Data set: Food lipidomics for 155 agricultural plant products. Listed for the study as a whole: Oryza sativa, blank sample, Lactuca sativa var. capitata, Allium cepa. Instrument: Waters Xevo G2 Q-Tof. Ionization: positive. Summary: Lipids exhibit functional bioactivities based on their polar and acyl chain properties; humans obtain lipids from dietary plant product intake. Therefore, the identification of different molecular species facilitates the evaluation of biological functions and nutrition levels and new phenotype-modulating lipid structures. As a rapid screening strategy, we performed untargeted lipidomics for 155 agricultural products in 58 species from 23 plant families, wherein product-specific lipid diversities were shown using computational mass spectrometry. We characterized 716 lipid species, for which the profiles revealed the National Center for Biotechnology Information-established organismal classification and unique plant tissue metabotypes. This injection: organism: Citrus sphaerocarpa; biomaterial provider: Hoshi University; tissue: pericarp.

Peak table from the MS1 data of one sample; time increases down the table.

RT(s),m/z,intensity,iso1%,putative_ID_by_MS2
121,522.3530,2.1e3,30,
122,441.3372,1.9e3,30,
125,586.4446,2.2e3,-,
127,497.3599,3.6e3,-,
128,179.0692,1.6e3,-,
131,566.3790,1.7e5,33,
131,311.1618,2.5e3,23,
133,179.0696,1.7e3,-,
135,637.4453,2.7e3,-,
138,315.2515,3.2e4,20,
138,241.1790,2.9e3,-,
138,259.1877,2.3e3,-,
139,301.2366,3.0e3,-,
140,593.2719,3.0e3,40,
142,256.2633,5.8e3,18,
142,658.4973,1.6e3,64,
143,612.4620,2.2e3,50,
143,658.5060,1.9e3,-,
143,641.4721,1.5e3,-,
143,523.3764,3.4e3,45,
143,595.4366,2.5e3,-,
143,672.5138,1.5e3,-,
144,639.4623,4.3e3,54,
145,367.2248,5.8e4,28,O-geranylosthenol; C24H30O3 [M+H]+
145,636.4599,5.5e3,48,
145,471.3458,3.1e3,22,
146,231.1008,4.9e4,14,
146,696.5308,1.6e3,-,
149,682.4991,2.1e3,63,
150,619.4325,1.1e4,39,
150,547.3751,8.1e3,38,
150,654.4691,3.6e3,63,
150,696.5073,3.0e3,51,
150,668.4836,2.2e3,52,
150,972.6910,2.2e3,136,
150,436.3279,1.8e3,-,
150,1290.9092,1.6e3,89,
150,607.4343,3.6e3,29,
150,282.2781,3.2e3,14,
150,695.4980,2.1e3,-,
